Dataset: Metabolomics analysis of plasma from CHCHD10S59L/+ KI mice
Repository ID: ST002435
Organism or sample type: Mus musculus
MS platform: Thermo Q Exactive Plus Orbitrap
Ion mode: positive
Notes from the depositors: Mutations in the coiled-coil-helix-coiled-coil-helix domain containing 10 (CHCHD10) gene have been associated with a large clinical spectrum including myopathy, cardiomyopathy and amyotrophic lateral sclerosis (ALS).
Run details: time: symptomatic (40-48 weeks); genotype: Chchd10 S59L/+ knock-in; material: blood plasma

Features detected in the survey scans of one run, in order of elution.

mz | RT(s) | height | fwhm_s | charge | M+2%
116.082 | 879 | 5.7e5 | 1 | - | -
74.097 | 880 | 7.3e5 | 2 | 1 | -
256.095 | 880 | 1.3e6 | 6 | 1 | -
70.066 | 880 | 4.6e5 | 4 | - | -
331.055 | 881 | 1.3e6 | 31 | 1 | -
132.066 | 881 | 9.8e5 | 4 | - | -
102.055 | 882 | 4.6e5 | 3 | - | -
119.090 | 883 | 4.0e5 | 45 | - | -
74.097 | 883 | 7.0e5 | 1 | - | -
316.729 | 884 | 5.5e5 | 4 | 2 | -
456.201 | 885 | 4.1e5 | 9 | 1 | -
83.061 | 885 | 1.4e6 | 9 | - | -
74.097 | 885 | 6.9e5 | 2 | - | -
61.041 | 885 | 5.7e5 | 2 | - | -
114.056 | 885 | 4.4e5 | 20 | - | -
114.092 | 886 | 5.6e5 | 16 | - | -
132.066 | 886 | 1.5e6 | 3 | - | -
263.088 | 886 | 3.8e5 | 21 | - | -
61.041 | 887 | 5.9e5 | 1 | - | -
70.066 | 887 | 4.0e5 | 18 | - | -
74.097 | 888 | 7.0e5 | 6 | 1 | -
74.061 | 889 | 5.9e5 | 14 | - | -
102.055 | 889 | 5.9e5 | 7 | 1 | -
124.087 | 889 | 5.1e5 | 3 | - | -
205.082 | 889 | 3.6e5 | 28 | - | -
86.061 | 889 | 6.3e5 | 78 | - | -
143.997 | 889 | 9.7e5 | 5 | - | -
61.041 | 889 | 5.8e5 | 3 | - | -
102.055 | 889 | 5.9e5 | 2 | - | -
132.066 | 890 | 1.8e6 | 3 | - | -
124.087 | 890 | 9.9e5 | 1 | - | -
60.045 | 890 | 5.4e5 | 2 | - | -
185.024 | 891 | 6.8e5 | 26 | - | -
638.102 | 892 | 7.2e5 | 26 | - | -
114.092 | 892 | 6.0e5 | 36 | 1 | -
344.015 | 893 | 8.2e5 | 37 | 1 | -
102.055 | 893 | 7.5e5 | 1 | 1 | -
60.045 | 893 | 4.4e5 | 1 | - | -
132.066 | 893 | 2.0e6 | 3 | - | -
83.061 | 893 | 1.4e6 | 4 | - | -
316.084 | 893 | 1.1e6 | 37 | 1 | -
61.041 | 893 | 5.8e5 | 4 | - | -
74.097 | 894 | 6.6e5 | 2 | - | -
158.154 | 894 | 5.6e5 | 397 | - | -
661.085 | 894 | 5.4e5 | 18 | - | -
623.138 | 894 | 1.2e6 | 20 | - | -
676.050 | 894 | 5.7e5 | 24 | - | -
347.013 | 894 | 1.2e6 | 37 | - | -
143.997 | 895 | 1.1e6 | 9 | - | -
102.055 | 895 | 6.9e5 | 2 | - | -
112.979 | 895 | 4.8e5 | 20 | - | -
83.061 | 895 | 1.2e6 | 1 | - | -
102.055 | 896 | 7.9e5 | 2 | - | -
60.045 | 896 | 4.6e5 | 4 | - | -
132.066 | 896 | 2.1e6 | 3 | - | -
84.960 | 896 | 1.9e6 | 31 | - | -
61.041 | 897 | 5.9e5 | 6 | - | -
332.049 | 897 | 5.8e5 | 18 | 1 | -
247.093 | 898 | 1.2e6 | 22 | - | -
114.055 | 898 | 6.4e5 | 22 | - | -
310.170 | 898 | 6.3e5 | 10 | 1 | -
100.076 | 898 | 4.3e5 | 107 | - | -
189.087 | 898 | 2.4e6 | 22 | - | -
83.061 | 898 | 1.5e6 | 3 | - | -
86.061 | 898 | 7.1e5 | 9 | - | -
109.077 | 898 | 5.4e5 | 11 | - | -
147.085 | 898 | 3.7e5 | 93 | - | -
74.097 | 899 | 6.8e5 | 9 | - | -
208.040 | 899 | 1.0e6 | 26 | - | -
102.055 | 899 | 7.5e5 | 3 | 1 | -
60.045 | 900 | 4.0e5 | 2 | - | -
132.066 | 900 | 2.1e6 | 5 | - | -
83.061 | 901 | 1.3e6 | 2 | - | -
61.041 | 901 | 5.3e5 | 1 | - | -
161.064 | 901 | 4.9e5 | 22 | - | -
191.139 | 901 | 1.7e6 | 5 | 1 | -
102.055 | 901 | 6.5e5 | 2 | - | -
147.085 | 902 | 4.2e5 | 4 | - | -
70.066 | 902 | 3.8e5 | 2 | - | -
302.020 | 902 | 1.4e6 | 40 | - | -
102.055 | 902 | 6.7e5 | 5 | - | -
83.061 | 902 | 1.0e6 | 2 | - | -
74.061 | 902 | 6.2e5 | 13 | - | -
260.172 | 903 | 4.5e5 | 4 | - | -
151.116 | 904 | 4.0e5 | 21 | - | -
83.061 | 904 | 1.3e6 | 2 | - | -
72.082 | 904 | 4.7e5 | 4 | - | -
61.041 | 905 | 5.4e5 | 3 | - | -
83.061 | 906 | 1.3e6 | 12 | - | -
86.061 | 906 | 6.9e5 | 21 | - | -
72.082 | 906 | 5.6e5 | 1 | - | -
226.084 | 907 | 7.0e5 | 6 | 1 | -
74.097 | 907 | 6.8e5 | 3 | 1 | -
119.090 | 907 | 4.0e5 | 15 | - | -
102.055 | 908 | 5.2e5 | 2 | - | -
254.078 | 908 | 4.0e5 | 4 | - | -
61.041 | 908 | 5.4e5 | 2 | - | -
70.066 | 910 | 3.9e5 | 66 | - | -
61.041 | 910 | 5.4e5 | 3 | - | -
184.170 | 911 | 6.0e5 | 6 | 1 | -
